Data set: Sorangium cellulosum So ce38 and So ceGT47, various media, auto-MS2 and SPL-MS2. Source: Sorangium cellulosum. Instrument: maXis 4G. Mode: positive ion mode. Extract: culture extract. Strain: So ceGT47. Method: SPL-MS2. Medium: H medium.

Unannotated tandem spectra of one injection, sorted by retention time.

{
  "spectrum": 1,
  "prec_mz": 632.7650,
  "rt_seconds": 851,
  "mzs": [250.126, 251.129, 266.120, 278.121, 354.188, 372.199, 442.203, 460.214, 495.476, 560.319, 578.329, 579.332, 596.339, 597.343],
  "intensities": [100, 18, 15, 31, 15, 16, 14, 23, 16, 16, 50, 18, 78, 40]
}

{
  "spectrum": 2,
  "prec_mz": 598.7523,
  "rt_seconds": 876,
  "mzs": [250.126, 251.129, 268.137, 269.139, 278.120, 399.217, 426.209, 427.210, 444.218, 445.224, 446.219, 562.332, 580.345, 581.346],
  "intensities": [74, 17, 15, 11, 24, 12, 25, 13, 100, 28, 22, 16, 41, 14]
}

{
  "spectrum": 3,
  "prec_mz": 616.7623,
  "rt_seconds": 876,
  "mzs": [250.126, 251.129, 266.121, 268.136, 278.121, 426.209, 427.212, 444.220, 445.222, 562.335, 580.344, 581.348, 598.356, 599.358],
  "intensities": [84, 13, 12, 26, 16, 36, 12, 100, 28, 9, 20, 9, 53, 24]
}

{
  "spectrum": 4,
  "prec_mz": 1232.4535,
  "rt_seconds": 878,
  "mzs": [250.126, 444.219, 445.224, 446.222, 462.231, 580.343, 581.347, 598.355, 599.357, 600.357, 601.356, 616.365, 617.366, 618.374],
  "intensities": [2, 14, 8, 2, 3, 16, 5, 100, 43, 12, 4, 8, 3, 2]
}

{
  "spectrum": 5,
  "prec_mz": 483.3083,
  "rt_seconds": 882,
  "mzs": [313.273, 325.214, 369.201, 387.213, 388.217, 395.225, 421.304, 483.307],
  "intensities": [10, 6, 7, 81, 19, 5, 9, 100]
}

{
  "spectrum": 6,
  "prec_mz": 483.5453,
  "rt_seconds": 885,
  "mzs": [313.275, 325.213, 387.214, 388.217],
  "intensities": [5, 11, 100, 32]
}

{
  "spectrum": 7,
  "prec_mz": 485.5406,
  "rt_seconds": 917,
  "mzs": [389.227, 423.321, 424.325, 445.334, 463.341, 464.345],
  "intensities": [21, 50, 18, 32, 100, 35]
}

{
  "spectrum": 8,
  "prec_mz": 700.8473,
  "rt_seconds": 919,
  "mzs": [260.133, 279.269, 306.279, 321.282, 445.328, 463.342, 464.343, 485.320, 558.521, 559.508, 560.510, 561.515, 636.496, 674.510],
  "intensities": [10, 5, 5, 5, 5, 36, 6, 7, 5, 100, 39, 12, 7, 5]
}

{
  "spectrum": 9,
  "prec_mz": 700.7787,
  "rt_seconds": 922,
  "mzs": [261.256, 279.268, 306.278, 395.257, 558.524, 559.507, 560.510, 561.513],
  "intensities": [6, 5, 8, 4, 7, 100, 31, 17]
}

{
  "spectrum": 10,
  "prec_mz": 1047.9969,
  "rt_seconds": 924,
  "mzs": [477.779, 479.240, 497.251, 533.489, 573.262, 700.523, 881.458, 939.468, 940.476, 941.477, 989.565, 1007.574, 1030.562, 1042.595],
  "intensities": [14, 12, 10, 10, 9, 16, 10, 100, 74, 16, 13, 17, 18, 13]
}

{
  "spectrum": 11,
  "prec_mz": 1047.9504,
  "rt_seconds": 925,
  "mzs": [533.489, 573.266, 893.459, 939.473, 940.471, 941.478, 1029.560],
  "intensities": [36, 32, 14, 100, 68, 16, 13]
}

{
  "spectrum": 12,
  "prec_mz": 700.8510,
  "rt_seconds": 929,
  "mzs": [306.278, 495.777, 559.507, 560.510, 561.513],
  "intensities": [13, 5, 100, 45, 10]
}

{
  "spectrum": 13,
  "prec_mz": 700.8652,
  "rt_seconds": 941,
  "mzs": [261.258, 279.265, 282.279, 306.278, 392.232, 520.346, 558.523, 559.508, 560.510, 561.515],
  "intensities": [7, 7, 5, 8, 4, 6, 7, 100, 43, 11]
}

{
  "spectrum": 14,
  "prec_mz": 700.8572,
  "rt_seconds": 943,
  "mzs": [279.266, 282.279, 306.279, 401.310, 419.311, 559.507, 560.509, 561.516],
  "intensities": [7, 6, 6, 5, 8, 100, 41, 9]
}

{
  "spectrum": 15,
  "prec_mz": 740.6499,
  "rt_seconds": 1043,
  "mzs": [376.320, 381.297, 382.300, 383.300, 564.512, 582.523, 583.522, 600.533, 601.537, 602.547, 660.530],
  "intensities": [3, 100, 26, 4, 2, 7, 3, 16, 7, 4, 5]
}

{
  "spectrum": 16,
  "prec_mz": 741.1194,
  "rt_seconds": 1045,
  "mzs": [285.257, 376.320, 381.298, 382.300, 383.302, 564.512, 582.524, 583.525, 600.534, 601.536, 602.545],
  "intensities": [3, 3, 100, 29, 3, 2, 4, 3, 12, 6, 4]
}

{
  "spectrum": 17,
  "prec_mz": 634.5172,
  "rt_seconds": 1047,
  "mzs": [255.269, 269.283, 351.300, 365.317, 366.300, 369.238, 369.310, 383.256, 383.327, 384.330, 401.336, 495.476, 591.474, 593.488],
  "intensities": [17, 27, 19, 74, 52, 16, 35, 16, 100, 20, 36, 49, 18, 20]
}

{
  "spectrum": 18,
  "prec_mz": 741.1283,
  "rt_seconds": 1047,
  "mzs": [285.256, 302.283, 304.298, 376.321, 381.297, 382.300, 564.513, 582.522, 583.526, 600.533, 601.536, 602.546, 603.552, 637.550],
  "intensities": [8, 6, 3, 7, 100, 23, 5, 16, 7, 33, 15, 6, 4, 4]
}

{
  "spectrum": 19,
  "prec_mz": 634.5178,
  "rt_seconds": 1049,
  "mzs": [251.237, 269.284, 351.301, 352.284, 365.316, 366.300, 369.312, 383.326, 384.332, 401.337, 495.477, 591.472, 592.477, 619.539],
  "intensities": [14, 24, 14, 14, 100, 30, 29, 81, 26, 31, 27, 20, 14, 20]
}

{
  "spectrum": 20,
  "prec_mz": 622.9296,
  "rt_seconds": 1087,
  "mzs": [180.043, 255.268, 256.272, 269.283, 270.286, 271.263, 285.280, 365.244, 369.239, 370.244, 481.495, 482.501, 579.474, 580.478],
  "intensities": [11, 100, 9, 77, 22, 43, 33, 11, 25, 9, 15, 11, 77, 34]
}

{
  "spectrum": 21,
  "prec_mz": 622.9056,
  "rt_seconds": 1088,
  "mzs": [197.227, 255.268, 256.273, 269.283, 270.288, 271.263, 285.279, 365.244, 369.239, 383.252, 481.494, 482.501, 579.474, 580.476],
  "intensities": [10, 93, 20, 82, 20, 29, 17, 13, 36, 11, 17, 7, 100, 39]
}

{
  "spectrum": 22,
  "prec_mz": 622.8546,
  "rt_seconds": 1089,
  "mzs": [241.251, 255.269, 256.273, 269.283, 270.287, 271.262, 272.265, 285.278, 369.242, 383.254, 481.494, 579.474, 580.479, 581.476],
  "intensities": [8, 100, 25, 69, 15, 37, 9, 25, 28, 13, 15, 86, 37, 12]
}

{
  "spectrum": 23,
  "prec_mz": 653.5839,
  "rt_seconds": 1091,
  "mzs": [268.262, 347.305, 348.310, 365.316, 366.301, 366.317, 367.303, 383.327, 384.331, 385.341, 401.336, 509.493, 510.494, 653.582],
  "intensities": [10, 17, 8, 75, 27, 28, 10, 86, 18, 17, 25, 39, 19, 100]
}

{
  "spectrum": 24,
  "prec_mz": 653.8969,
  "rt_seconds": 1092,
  "mzs": [233.225, 347.305, 365.316, 366.300, 366.318, 367.304, 383.326, 384.329, 385.342, 401.337, 509.491, 510.498, 622.516, 635.572],
  "intensities": [9, 13, 83, 35, 28, 13, 100, 13, 27, 28, 16, 12, 29, 15]
}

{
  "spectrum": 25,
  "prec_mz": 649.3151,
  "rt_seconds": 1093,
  "mzs": [251.239, 269.284, 285.278, 347.303, 365.315, 366.301, 383.326, 385.345, 401.336, 509.492, 510.496, 605.489, 606.492, 635.570],
  "intensities": [13, 28, 15, 13, 99, 42, 100, 13, 22, 88, 27, 32, 19, 17]
}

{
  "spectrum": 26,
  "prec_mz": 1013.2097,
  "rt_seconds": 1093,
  "mzs": [255.266, 269.283, 271.265, 285.278, 369.238, 383.324, 481.494, 579.474, 580.478, 581.481, 622.516, 623.518, 624.519, 653.582],
  "intensities": [28, 11, 19, 5, 6, 5, 8, 85, 33, 6, 100, 47, 12, 13]
}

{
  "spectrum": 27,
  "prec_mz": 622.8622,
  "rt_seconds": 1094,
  "mzs": [197.227, 227.237, 255.268, 256.272, 269.284, 270.288, 271.264, 285.279, 365.244, 369.241, 383.254, 481.497, 579.474, 580.476],
  "intensities": [12, 11, 100, 26, 96, 20, 38, 41, 23, 38, 11, 20, 98, 44]
}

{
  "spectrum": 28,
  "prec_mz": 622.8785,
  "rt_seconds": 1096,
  "mzs": [227.238, 241.254, 255.268, 256.271, 269.284, 270.287, 271.263, 285.278, 286.281, 365.245, 369.239, 481.496, 579.474, 580.476],
  "intensities": [8, 9, 100, 17, 70, 13, 36, 21, 8, 11, 35, 12, 83, 35]
}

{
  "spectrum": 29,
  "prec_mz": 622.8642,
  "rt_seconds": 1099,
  "mzs": [180.043, 197.227, 255.268, 256.272, 269.284, 270.287, 271.264, 285.279, 365.243, 369.239, 383.255, 481.496, 579.473, 580.477],
  "intensities": [8, 10, 100, 28, 96, 17, 36, 29, 9, 32, 11, 12, 94, 31]
}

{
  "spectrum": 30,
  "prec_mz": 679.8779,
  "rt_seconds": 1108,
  "mzs": [259.240, 277.253, 385.342, 391.330, 392.317, 393.317, 409.340, 410.344, 427.352, 428.356, 535.506, 536.508, 622.516, 623.519],
  "intensities": [17, 37, 32, 74, 36, 16, 81, 36, 19, 17, 43, 19, 100, 31]
}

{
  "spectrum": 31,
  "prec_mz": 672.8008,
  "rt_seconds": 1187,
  "mzs": [217.196, 278.247, 395.256, 531.476, 532.479, 533.486, 534.496, 535.503, 636.530, 637.534],
  "intensities": [5, 6, 5, 100, 41, 10, 6, 5, 16, 6]
}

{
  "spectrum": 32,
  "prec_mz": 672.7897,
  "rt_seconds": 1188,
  "mzs": [217.198, 263.238, 278.248, 279.264, 531.476, 532.478, 533.485, 534.492, 636.530, 637.532],
  "intensities": [7, 6, 6, 5, 100, 53, 6, 7, 17, 8]
}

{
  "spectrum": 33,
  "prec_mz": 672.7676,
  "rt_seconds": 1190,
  "mzs": [278.248, 279.267, 395.255, 531.477, 532.480, 533.485, 534.494, 535.515, 636.530, 637.531, 638.542],
  "intensities": [10, 6, 3, 100, 32, 14, 3, 4, 7, 3, 3]
}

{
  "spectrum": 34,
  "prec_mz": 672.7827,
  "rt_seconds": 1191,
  "mzs": [278.249, 279.268, 395.256, 531.475, 532.480, 533.484, 534.487, 622.511, 636.532, 637.533],
  "intensities": [6, 6, 4, 100, 32, 11, 5, 4, 8, 6]
}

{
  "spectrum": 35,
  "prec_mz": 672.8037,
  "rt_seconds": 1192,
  "mzs": [261.257, 278.246, 279.266, 395.256, 531.476, 532.479, 533.490, 622.522, 636.530, 637.536],
  "intensities": [3, 7, 5, 5, 100, 42, 15, 5, 9, 6]
}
